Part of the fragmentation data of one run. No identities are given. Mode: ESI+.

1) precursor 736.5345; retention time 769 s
113.027 (5), 159.960 (6), 191.951 (6), 226.950 (25), 243.941 (8),
245.847 (7), 265.079 (6), 265.955 (6), 270.984 (6), 280.265 (5),
282.291 (7), 320.870 (6), 343.234 (5), 363.419 (5), 363.939 (7),
395.300 (7), 430.916 (9), 433.292 (6), 463.287 (6), 482.300 (8),
490.854 (7), 506.570 (5), 524.829 (5), 666.564 (7), 700.462 (6),
725.958 (5), 733.530 (6), 736.530 (100)

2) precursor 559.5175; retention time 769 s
135.007 (16), 158.957 (11), 216.913 (12), 226.951 (13), 288.163 (11),
337.217 (8), 357.163 (12), 411.169 (20), 436.318 (11), 485.405 (14),
500.736 (11), 523.575 (15), 529.792 (11), 556.512 (12), 557.367 (9),
557.435 (29), 559.516 (100)

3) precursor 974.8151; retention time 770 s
107.964 (9), 158.964 (25), 226.825 (9), 226.951 (100), 239.962 (9),
242.929 (15), 265.951 (14), 320.860 (11), 326.910 (12), 362.921 (36),
364.957 (10), 404.917 (10), 408.365 (9), 421.247 (9), 430.911 (28),
431.902 (10), 432.917 (15), 434.893 (10), 498.871 (12), 498.904 (17),
634.890 (12), 702.867 (10), 770.830 (10), 773.615 (12), 779.849 (14),
838.827 (18), 850.732 (9), 910.655 (9)

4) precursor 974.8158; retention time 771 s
106.939 (10), 137.857 (7), 149.979 (8), 158.969 (11), 170.970 (9),
224.166 (10), 226.952 (100), 265.906 (9), 265.957 (18), 294.931 (8),
295.935 (8), 297.110 (11), 362.927 (24), 363.939 (8), 364.946 (12),
430.918 (24), 465.243 (10), 498.895 (15), 524.833 (10), 556.850 (8),
559.412 (10), 559.515 (9), 566.894 (9), 583.870 (8), 628.174 (8),
702.858 (12), 782.464 (8), 878.907 (8)

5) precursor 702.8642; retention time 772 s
129.989 (11), 138.059 (6), 158.964 (49), 160.969 (6), 162.873 (6),
207.027 (5), 225.039 (10), 226.950 (100), 227.039 (5), 227.956 (7),
230.925 (7), 234.068 (5), 265.965 (5), 294.946 (10), 295.931 (7),
303.120 (5), 326.928 (5), 327.980 (6), 329.243 (7), 341.022 (6),
341.209 (7), 362.938 (6), 430.096 (6), 430.913 (6), 457.322 (5),
505.214 (6), 670.939 (7), 699.962 (7)

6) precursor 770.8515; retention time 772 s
135.005 (11), 146.885 (9), 151.034 (12), 158.964 (40), 194.999 (13),
221.024 (11), 223.776 (8), 226.853 (10), 226.951 (100), 227.949 (8),
228.050 (7), 228.952 (15), 289.215 (9), 294.935 (8), 298.034 (9),
309.985 (10), 362.930 (28), 369.201 (9), 430.895 (9), 430.932 (27),
432.920 (8), 434.034 (9), 468.085 (10), 479.047 (7), 490.422 (9),
498.898 (9), 707.157 (8), 768.596 (8)

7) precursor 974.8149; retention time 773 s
158.965 (19), 200.947 (8), 226.950 (100), 227.951 (9), 242.922 (9),
257.960 (10), 265.959 (9), 315.072 (9), 320.871 (14), 329.817 (11),
362.922 (51), 366.895 (8), 374.182 (8), 389.862 (10), 430.909 (40),
432.906 (9), 441.246 (9), 467.960 (10), 498.900 (8), 499.904 (8),
504.270 (9), 566.865 (19), 624.822 (8), 638.884 (8), 798.755 (10),
807.497 (9), 940.062 (9), 948.943 (12)

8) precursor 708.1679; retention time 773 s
158.960 (27), 223.764 (16), 226.954 (18), 228.953 (21), 232.089 (21),
233.052 (14), 257.117 (15), 278.910 (23), 294.950 (14), 362.937 (15),
419.835 (16), 430.919 (20), 440.239 (15), 440.886 (19), 447.884 (15),
535.506 (14), 551.219 (15), 573.305 (21), 606.344 (14), 640.500 (14),
641.476 (18), 692.771 (15), 705.353 (19), 705.485 (14), 705.602 (21),
705.708 (15), 706.419 (14), 708.169 (100)

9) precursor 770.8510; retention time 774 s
113.150 (7), 125.084 (7), 130.989 (6), 135.005 (6), 158.964 (43),
158.993 (7), 200.978 (6), 226.952 (100), 227.951 (9), 252.868 (8),
265.077 (6), 293.997 (6), 295.100 (10), 320.868 (6), 362.274 (6),
362.926 (26), 430.909 (12), 431.935 (8), 434.441 (6), 439.154 (8),
498.889 (8), 601.512 (6), 659.943 (9), 665.456 (6), 716.530 (7),
735.476 (6), 749.157 (10), 766.475 (6)

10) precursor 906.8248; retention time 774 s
100.091 (7), 158.965 (25), 161.171 (10), 200.958 (8), 216.916 (7),
226.952 (100), 228.952 (11), 231.093 (7), 245.941 (8), 265.968 (8),
283.254 (7), 287.144 (7), 294.936 (10), 296.947 (8), 309.288 (8),
358.677 (10), 359.035 (8), 361.869 (7), 362.926 (50), 363.930 (10),
364.930 (10), 422.098 (9), 430.913 (21), 431.910 (8), 498.797 (7),
566.876 (11), 811.989 (7), 903.111 (8)

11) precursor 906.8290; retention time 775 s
121.068 (6), 151.044 (7), 158.963 (18), 159.963 (6), 165.050 (7),
217.028 (6), 226.953 (100), 227.948 (7), 236.293 (7), 287.202 (6),
294.934 (9), 295.929 (7), 299.065 (7), 300.065 (6), 362.851 (6),
362.925 (55), 363.932 (11), 378.895 (6), 392.098 (8), 416.040 (8),
430.915 (13), 436.901 (6), 495.839 (7), 583.896 (6), 622.641 (8),
716.387 (7), 771.521 (10), 903.143 (6)

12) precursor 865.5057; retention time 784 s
111.051 (3), 133.111 (3), 173.137 (3), 175.148 (3), 183.121 (3),
259.082 (10), 260.074 (4), 261.224 (5), 281.059 (5), 299.068 (5),
323.193 (6), 335.256 (9), 406.261 (3), 485.897 (3), 497.311 (4),
507.946 (3), 519.293 (68), 520.292 (23), 521.295 (7), 521.346 (3),
559.287 (3), 560.278 (4), 797.282 (3), 797.518 (100), 798.522 (79),
799.518 (19), 800.528 (8), 819.491 (3)

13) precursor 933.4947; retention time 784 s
97.025 (4), 101.019 (4), 185.047 (4), 218.125 (4), 301.207 (4),
335.258 (4), 336.943 (4), 337.276 (4), 471.692 (4), 497.304 (4),
518.311 (4), 519.181 (4), 519.291 (37), 519.363 (4), 520.298 (14),
521.301 (7), 559.292 (11), 648.443 (4), 783.372 (4), 797.276 (4),
797.518 (100), 797.612 (4), 797.658 (5), 798.520 (51), 799.521 (16),
800.524 (7), 801.544 (4), 802.336 (4)

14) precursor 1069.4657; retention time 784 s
109.107 (10), 226.948 (8), 243.090 (9), 261.218 (10), 323.195 (12),
324.195 (8), 383.218 (9), 389.712 (8), 446.891 (8), 447.712 (8),
519.195 (8), 519.293 (42), 520.291 (8), 559.288 (28), 561.272 (12),
718.678 (8), 725.818 (9), 739.280 (8), 775.227 (8), 795.322 (8),
797.186 (9), 797.517 (100), 798.512 (42), 799.525 (17), 801.524 (8),
819.491 (22), 819.612 (12), 820.494 (18)

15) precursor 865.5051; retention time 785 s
105.072 (4), 127.037 (2), 185.045 (5), 186.047 (2), 201.088 (2),
204.022 (2), 243.084 (4), 259.078 (5), 260.094 (3), 299.074 (3),
301.218 (3), 323.197 (3), 335.254 (6), 336.263 (3), 363.266 (3),
497.308 (3), 519.294 (41), 520.295 (9), 521.298 (5), 559.286 (8),
560.291 (2), 689.424 (3), 796.919 (3), 797.515 (100), 798.520 (67),
799.523 (16), 800.528 (7), 819.490 (4)

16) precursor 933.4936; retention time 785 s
104.040 (4), 107.087 (9), 131.084 (4), 217.197 (4), 226.967 (4),
243.087 (4), 243.220 (5), 311.785 (4), 321.214 (4), 335.252 (7),
357.242 (4), 430.914 (4), 483.886 (4), 518.439 (4), 519.292 (53),
520.300 (18), 521.289 (8), 522.283 (4), 686.735 (4), 723.387 (5),
782.677 (4), 797.518 (100), 797.692 (4), 798.521 (59), 799.515 (23),
800.499 (6), 819.499 (7), 931.557 (4)

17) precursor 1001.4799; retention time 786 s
99.047 (8), 123.118 (8), 146.052 (9), 158.963 (8), 191.031 (7),
193.058 (8), 203.054 (12), 219.099 (8), 226.953 (8), 244.268 (8),
253.093 (9), 259.078 (8), 261.080 (8), 299.070 (20), 323.198 (17),
362.938 (8), 519.292 (57), 520.293 (23), 541.265 (14), 559.290 (9),
561.284 (8), 797.514 (100), 797.744 (9), 798.516 (46), 799.515 (27),
800.511 (12), 819.499 (22), 820.499 (11)

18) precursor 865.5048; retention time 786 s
107.086 (6), 127.040 (7), 135.123 (4), 145.053 (4), 145.097 (4),
177.130 (4), 185.038 (6), 201.082 (4), 203.057 (5), 226.952 (4),
243.087 (12), 252.872 (5), 259.077 (9), 262.230 (6), 299.072 (6),
302.224 (5), 323.199 (8), 324.202 (5), 335.257 (10), 336.258 (4),
519.295 (44), 520.296 (26), 559.292 (5), 585.507 (4), 797.517 (100),
798.524 (69), 799.520 (20), 800.530 (6)

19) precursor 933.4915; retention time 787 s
97.100 (7), 127.040 (6), 158.088 (8), 158.960 (6), 158.978 (7),
185.036 (6), 226.951 (6), 242.074 (6), 265.964 (8), 304.310 (6),
330.038 (6), 336.270 (7), 352.900 (6), 519.293 (43), 520.290 (11),
559.288 (6), 581.901 (6), 608.872 (6), 796.210 (7), 797.516 (100),
797.655 (7), 798.519 (64), 799.532 (13), 896.068 (7), 929.627 (7),
930.100 (6), 930.252 (7), 931.685 (8)

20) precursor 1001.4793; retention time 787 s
101.026 (12), 158.967 (17), 159.968 (11), 185.044 (10), 226.950 (37),
241.065 (11), 242.932 (12), 247.028 (11), 259.080 (12), 265.962 (9),
320.855 (11), 335.258 (17), 336.261 (10), 374.329 (9), 401.935 (10),
456.838 (10), 465.450 (10), 497.310 (10), 513.921 (9), 519.297 (42),
520.286 (20), 559.286 (44), 560.299 (10), 581.863 (11), 797.520 (100),
798.526 (41), 799.510 (15), 819.498 (21)

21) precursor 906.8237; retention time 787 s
105.845 (14), 132.992 (15), 158.966 (34), 182.198 (13), 226.952 (100),
242.935 (16), 265.970 (25), 294.941 (35), 295.942 (12), 299.011 (14),
335.254 (13), 362.926 (46), 364.950 (12), 430.915 (30), 450.877 (16),
460.799 (15), 498.905 (27), 505.192 (12), 552.852 (11), 585.859 (12),
640.219 (14), 721.831 (11), 770.835 (11), 797.509 (23), 797.554 (12),
836.474 (11), 837.631 (15), 904.554 (14)

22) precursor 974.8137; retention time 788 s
125.035 (8), 158.966 (36), 197.979 (8), 198.999 (11), 209.088 (9),
226.950 (100), 227.950 (10), 229.960 (9), 265.709 (9), 310.970 (12),
362.928 (39), 363.943 (13), 372.959 (9), 395.870 (9), 420.884 (9),
422.899 (8), 430.917 (49), 437.121 (10), 456.855 (9), 465.226 (8),
478.211 (8), 498.911 (14), 566.890 (23), 634.882 (11), 643.103 (9),
664.470 (8), 719.831 (8), 890.743 (9)

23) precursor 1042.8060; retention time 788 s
132.939 (10), 143.984 (9), 144.113 (9), 158.969 (18), 197.998 (11),
200.955 (8), 217.007 (9), 223.969 (10), 226.953 (100), 227.955 (9),
232.900 (9), 272.299 (9), 312.042 (11), 362.926 (29), 364.931 (8),
390.306 (10), 420.909 (8), 430.912 (27), 431.937 (9), 437.196 (8),
456.829 (9), 472.895 (11), 498.900 (14), 601.175 (8), 717.468 (9),
770.857 (12), 960.487 (9), 1038.828 (9)

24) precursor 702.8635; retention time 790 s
123.031 (10), 129.993 (7), 151.085 (8), 156.989 (10), 158.966 (79),
159.970 (8), 172.812 (11), 197.976 (8), 226.951 (100), 227.960 (9),
266.969 (11), 270.964 (8), 361.286 (9), 362.929 (19), 363.954 (8),
424.107 (9), 430.913 (9), 437.183 (9), 447.308 (7), 467.366 (7),
475.269 (9), 489.418 (10), 498.909 (15), 503.220 (9), 519.490 (8),
609.549 (8), 623.380 (7), 668.488 (8)

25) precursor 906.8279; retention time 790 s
149.042 (11), 157.034 (11), 158.964 (32), 195.146 (8), 197.978 (8),
207.032 (9), 226.951 (100), 227.961 (9), 265.958 (8), 294.940 (8),
341.003 (10), 350.932 (10), 362.923 (57), 408.394 (9), 427.812 (14),
430.906 (30), 444.714 (9), 463.172 (10), 498.898 (13), 498.939 (9),
506.118 (9), 522.019 (9), 566.898 (9), 570.055 (8), 767.621 (8),
840.131 (11), 871.084 (15), 903.601 (11)

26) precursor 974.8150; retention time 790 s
158.965 (20), 197.973 (10), 226.953 (100), 228.953 (7), 229.960 (8),
288.214 (7), 294.938 (13), 295.094 (8), 314.334 (7), 321.874 (7),
323.701 (9), 362.927 (25), 385.305 (8), 398.857 (7), 430.916 (26),
447.906 (8), 453.169 (8), 465.217 (7), 498.889 (19), 566.856 (10),
573.147 (8), 584.462 (7), 604.860 (7), 626.843 (6), 650.431 (7),
702.085 (7), 759.060 (8), 907.848 (7)

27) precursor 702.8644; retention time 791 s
158.963 (97), 178.975 (9), 184.892 (11), 208.941 (10), 226.844 (13),
226.953 (100), 227.956 (18), 241.136 (8), 268.014 (9), 270.918 (8),
272.706 (9), 273.045 (9), 294.937 (14), 333.158 (8), 354.906 (9),
362.929 (9), 363.933 (9), 430.909 (10), 437.279 (9), 449.280 (9),
498.899 (9), 521.160 (10), 656.837 (9), 672.425 (9), 677.456 (10),
699.462 (9), 699.514 (11), 699.983 (9)

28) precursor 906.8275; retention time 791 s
129.988 (6), 158.965 (10), 225.049 (6), 226.952 (100), 227.950 (8),
228.964 (7), 263.126 (6), 294.930 (6), 336.932 (6), 362.066 (6),
362.862 (6), 362.926 (39), 363.913 (6), 420.888 (6), 427.870 (8),
430.911 (9), 430.976 (8), 436.181 (6), 498.907 (9), 506.100 (7),
655.838 (6), 671.197 (7), 731.379 (8), 797.479 (9), 839.555 (11),
875.519 (8), 881.589 (9), 903.595 (8)

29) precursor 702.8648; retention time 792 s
156.864 (7), 158.964 (34), 159.968 (7), 170.902 (7), 177.822 (7),
181.040 (10), 226.817 (7), 226.953 (100), 227.962 (13), 229.951 (8),
252.909 (7), 254.942 (6), 266.966 (8), 273.213 (6), 294.881 (7),
294.938 (8), 362.925 (6), 416.279 (8), 430.884 (6), 434.923 (7),
437.246 (6), 465.209 (7), 498.890 (6), 532.894 (8), 677.405 (7),
699.425 (7), 699.615 (6), 700.520 (6)

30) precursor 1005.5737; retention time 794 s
109.063 (10), 158.962 (16), 200.955 (8), 216.913 (10), 226.949 (15),
296.959 (9), 345.898 (9), 376.217 (11), 393.916 (9), 421.141 (11),
430.918 (9), 447.914 (9), 519.285 (9), 589.201 (10), 590.443 (9),
659.359 (28), 681.359 (12), 770.828 (17), 775.522 (8), 795.501 (10),
937.330 (9), 937.583 (100), 937.682 (9), 938.588 (81), 939.592 (28),
940.589 (11), 959.577 (9), 975.601 (10)

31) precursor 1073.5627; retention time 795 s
145.046 (11), 150.021 (10), 158.965 (8), 205.138 (7), 226.954 (11),
265.965 (11), 325.225 (7), 362.910 (6), 396.908 (7), 405.134 (7),
414.299 (7), 461.122 (7), 541.904 (7), 566.917 (8), 568.895 (7),
649.695 (6), 659.358 (9), 668.760 (7), 673.901 (6), 681.345 (15),
682.338 (8), 737.003 (7), 741.668 (7), 937.585 (100), 938.588 (56),
939.576 (15), 940.601 (8), 1066.385 (8)

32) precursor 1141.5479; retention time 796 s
158.967 (15), 226.952 (30), 239.963 (11), 259.077 (12), 365.105 (11),
402.958 (12), 421.131 (16), 430.901 (16), 446.887 (11), 448.402 (11),
463.137 (12), 488.819 (11), 497.308 (11), 526.928 (12), 566.898 (13),
573.128 (11), 659.366 (13), 681.338 (24), 699.358 (18), 702.871 (12),
809.767 (11), 937.268 (11), 937.594 (100), 938.587 (49), 939.579 (36),
959.552 (11), 960.558 (16), 1107.280 (11)

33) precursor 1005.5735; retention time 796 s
116.086 (11), 128.985 (10), 129.986 (9), 145.060 (10), 158.973 (11),
216.922 (8), 226.951 (36), 324.899 (10), 347.095 (9), 362.927 (16),
370.204 (9), 422.139 (8), 461.130 (11), 469.909 (8), 490.894 (11),
524.870 (8), 593.796 (9), 660.376 (11), 681.343 (29), 763.679 (9),
775.503 (11), 776.530 (9), 928.989 (10), 937.585 (100), 937.698 (8),
938.586 (70), 939.599 (29), 940.570 (9)

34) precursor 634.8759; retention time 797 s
97.876 (6), 121.015 (8), 158.964 (61), 159.971 (8), 206.098 (7),
226.952 (100), 227.958 (11), 268.017 (7), 301.217 (10), 324.117 (9),
324.884 (7), 329.250 (8), 337.927 (8), 371.151 (10), 425.351 (12),
429.271 (6), 434.902 (9), 456.855 (11), 479.326 (9), 567.416 (8),
569.306 (7), 598.397 (9), 600.419 (10), 610.414 (9), 611.059 (13),
631.360 (10), 632.587 (8), 633.353 (9)

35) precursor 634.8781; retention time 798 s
103.008 (8), 158.964 (21), 160.061 (8), 160.974 (9), 176.151 (8),
184.884 (8), 197.984 (10), 210.215 (10), 216.925 (7), 223.136 (7),
226.952 (100), 230.996 (5), 248.988 (5), 264.921 (7), 295.094 (10),
295.220 (8), 425.125 (7), 430.935 (6), 529.495 (5), 530.494 (12),
569.290 (6), 632.457 (7), 632.933 (7)

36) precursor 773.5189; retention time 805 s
95.082 (9), 107.966 (8), 129.986 (25), 158.964 (36), 179.911 (9),
226.952 (100), 231.056 (9), 235.840 (10), 243.080 (8), 243.925 (9),
265.969 (10), 277.221 (10), 294.937 (12), 310.864 (9), 335.266 (8),
339.252 (10), 362.925 (22), 363.961 (8), 430.352 (8), 430.916 (13),
431.951 (9), 469.921 (10), 515.374 (8), 519.296 (25), 519.471 (10),
520.298 (9), 571.466 (10), 773.516 (65)

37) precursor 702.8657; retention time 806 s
145.079 (7), 158.900 (8), 158.965 (42), 159.961 (8), 180.077 (7),
217.975 (9), 226.950 (100), 227.956 (22), 228.952 (7), 243.950 (7),
265.958 (7), 294.933 (16), 294.994 (10), 359.865 (10), 362.922 (26),
364.935 (8), 392.279 (9), 420.161 (8), 430.922 (7), 505.817 (9),
565.398 (7), 573.376 (7), 601.014 (8), 631.341 (7), 669.981 (7),
670.481 (11), 700.661 (7), 700.789 (7)

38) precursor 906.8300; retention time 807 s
158.964 (47), 185.035 (10), 197.973 (9), 211.029 (17), 225.043 (10),
226.952 (100), 227.267 (9), 227.962 (17), 228.952 (9), 243.935 (10),
298.907 (10), 309.284 (12), 336.943 (12), 359.023 (10), 362.925 (20),
363.943 (12), 430.912 (44), 465.217 (10), 498.889 (10), 568.899 (9),
590.840 (10), 770.845 (10), 773.516 (10), 774.542 (12), 775.555 (11),
874.083 (10), 902.519 (9), 905.104 (16)

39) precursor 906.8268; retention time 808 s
107.091 (6), 119.059 (5), 158.965 (21), 159.965 (6), 160.951 (5),
206.114 (6), 223.770 (6), 226.951 (100), 227.825 (5), 293.833 (6),
294.871 (6), 294.932 (9), 362.932 (22), 363.889 (5), 363.939 (7),
430.914 (27), 431.914 (5), 460.311 (6), 498.907 (7), 562.807 (7),
566.892 (9), 608.875 (6), 708.189 (6), 762.858 (6), 774.529 (6),
826.972 (6), 851.766 (6), 902.608 (5)

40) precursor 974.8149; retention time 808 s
128.958 (8), 158.965 (12), 226.799 (7), 226.953 (100), 227.957 (8),
232.238 (9), 265.959 (11), 294.941 (16), 295.977 (8), 309.095 (8),
311.019 (9), 333.958 (7), 362.924 (25), 363.924 (9), 430.916 (40),
431.916 (7), 435.005 (12), 498.891 (14), 566.883 (15), 568.881 (7),
569.380 (8), 579.324 (10), 634.873 (10), 653.337 (8), 689.271 (9),
769.530 (8), 838.851 (9), 942.051 (7)

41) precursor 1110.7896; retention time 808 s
158.965 (29), 167.045 (13), 207.070 (11), 225.022 (10), 226.952 (100),
265.964 (9), 294.938 (11), 333.939 (10), 351.211 (9), 362.927 (40),
415.012 (10), 424.246 (10), 429.089 (9), 430.910 (40), 432.915 (9),
446.878 (9), 469.930 (11), 489.395 (9), 498.900 (40), 498.965 (9),
507.112 (11), 555.376 (9), 561.339 (11), 562.788 (9), 566.899 (15),
634.881 (9), 839.404 (10), 995.733 (10)

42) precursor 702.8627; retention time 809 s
129.987 (6), 158.963 (81), 200.862 (7), 207.029 (6), 212.025 (6),
226.952 (100), 227.197 (5), 227.952 (5), 265.971 (6), 294.940 (11),
295.938 (7), 301.213 (5), 357.159 (6), 365.173 (6), 366.921 (4),
430.904 (4), 437.199 (4), 505.351 (5), 518.287 (7), 531.359 (5),
634.429 (5), 635.427 (5), 664.920 (4), 669.471 (6), 669.969 (6),
670.464 (7), 670.845 (6), 698.997 (7)

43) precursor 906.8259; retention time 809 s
147.885 (6), 158.962 (21), 205.212 (8), 226.951 (100), 227.957 (15),
259.907 (7), 265.953 (7), 283.281 (6), 294.939 (25), 314.927 (6),
356.057 (9), 361.172 (9), 362.927 (44), 363.915 (7), 397.205 (7),
401.936 (6), 413.039 (8), 428.887 (8), 429.703 (6), 430.079 (7),
430.917 (26), 465.869 (8), 469.924 (7), 634.880 (7), 765.564 (7),
772.817 (6), 793.430 (7), 880.607 (8)

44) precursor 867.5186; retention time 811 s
135.114 (7), 158.961 (14), 185.046 (9), 202.156 (7), 225.814 (7),
226.951 (31), 243.099 (7), 245.233 (7), 320.882 (7), 323.186 (7),
325.196 (7), 362.919 (7), 420.876 (13), 499.329 (8), 519.288 (19),
520.303 (8), 521.311 (25), 522.295 (9), 561.292 (8), 657.960 (7),
665.887 (8), 680.205 (7), 799.530 (100), 800.538 (51), 801.537 (12),
802.533 (9), 865.573 (7), 865.624 (7)

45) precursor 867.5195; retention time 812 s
109.098 (12), 160.984 (7), 216.922 (8), 226.954 (16), 237.135 (7),
259.076 (7), 265.956 (7), 284.020 (7), 299.076 (7), 362.918 (7),
366.286 (7), 412.438 (7), 430.906 (9), 519.293 (22), 521.301 (30),
522.311 (8), 560.299 (8), 561.303 (7), 636.458 (8), 677.416 (8),
799.529 (100), 800.537 (37), 800.710 (11), 801.534 (20), 802.542 (9),
821.204 (7), 822.864 (7), 865.626 (9)

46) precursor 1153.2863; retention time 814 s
158.966 (31), 175.146 (26), 226.952 (41), 228.953 (19), 294.919 (20),
309.040 (19), 333.938 (29), 336.089 (21), 336.867 (23), 336.918 (25),
340.100 (19), 354.876 (22), 362.928 (35), 430.909 (21), 507.117 (24),
537.914 (18), 549.254 (19), 610.926 (24), 652.342 (21), 702.872 (18),
703.885 (20), 710.125 (22), 872.866 (22), 893.829 (18), 1011.827 (25),
1085.889 (22), 1151.275 (79), 1153.280 (100)

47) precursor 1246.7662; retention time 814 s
158.961 (19), 226.853 (12), 226.951 (100), 294.933 (10), 362.930 (29),
363.928 (10), 375.438 (13), 422.891 (11), 430.913 (36), 439.367 (14),
469.899 (12), 469.924 (22), 471.934 (12), 498.903 (18), 499.891 (12),
566.889 (30), 634.874 (25), 635.912 (13), 658.813 (13), 662.589 (11),
667.352 (12), 673.892 (10), 702.859 (19), 771.559 (10), 827.466 (11),
864.758 (10), 945.826 (10), 1245.201 (11)

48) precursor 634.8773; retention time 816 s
109.100 (8), 115.137 (7), 158.965 (100), 159.968 (11), 190.165 (9),
226.882 (8), 226.951 (79), 227.958 (6), 244.177 (6), 282.271 (8),
283.265 (6), 311.296 (8), 327.342 (6), 336.304 (8), 339.263 (7),
340.206 (7), 355.345 (9), 362.932 (12), 363.939 (6), 366.903 (10),
386.188 (7), 479.652 (7), 498.903 (7), 544.367 (7), 569.318 (7),
569.465 (6), 598.903 (7), 631.550 (8)

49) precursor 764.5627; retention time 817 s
113.107 (9), 158.968 (10), 166.102 (6), 181.946 (8), 186.049 (7),
197.964 (10), 226.947 (23), 231.011 (8), 231.147 (6), 266.965 (13),
270.980 (10), 294.867 (8), 298.907 (8), 394.086 (8), 431.715 (8),
482.304 (7), 483.329 (8), 488.766 (8), 492.337 (6), 498.907 (11),
538.458 (8), 552.958 (7), 584.534 (9), 687.266 (10), 693.557 (9),
748.791 (6), 756.818 (8), 764.562 (100)

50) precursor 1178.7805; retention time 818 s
129.988 (13), 177.183 (20), 226.952 (100), 240.824 (15), 260.897 (17),
294.936 (31), 333.921 (16), 362.927 (37), 384.021 (18), 427.290 (13),
430.912 (36), 441.932 (13), 471.251 (14), 498.898 (48), 500.964 (13),
503.278 (14), 508.929 (15), 537.945 (14), 543.105 (13), 544.892 (17),
568.898 (13), 634.890 (16), 635.890 (13), 651.889 (13), 702.945 (18),
705.850 (14), 770.854 (16), 838.776 (13)

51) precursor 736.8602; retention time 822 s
123.934 (8), 129.990 (6), 158.960 (8), 175.135 (13), 197.973 (10),
199.991 (9), 200.955 (12), 202.960 (9), 226.951 (100), 265.959 (12),
294.929 (11), 296.942 (12), 301.210 (8), 329.234 (7), 330.255 (6),
339.172 (8), 362.914 (8), 362.941 (8), 395.652 (9), 397.241 (12),
398.293 (8), 430.918 (24), 570.877 (6), 582.294 (8), 584.264 (8),
703.515 (9), 733.561 (8), 734.989 (8)

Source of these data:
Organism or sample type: Psychotria gracilenta
Acquired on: impact
Preparation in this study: Plant extracts analysed at 10x, 20x or 100x dilution by LC-MS/MS on a Bruker impact QTOF.
Dose: 10x dilution
Material: plant extract
Dataset: Psychotria Plant Extracts
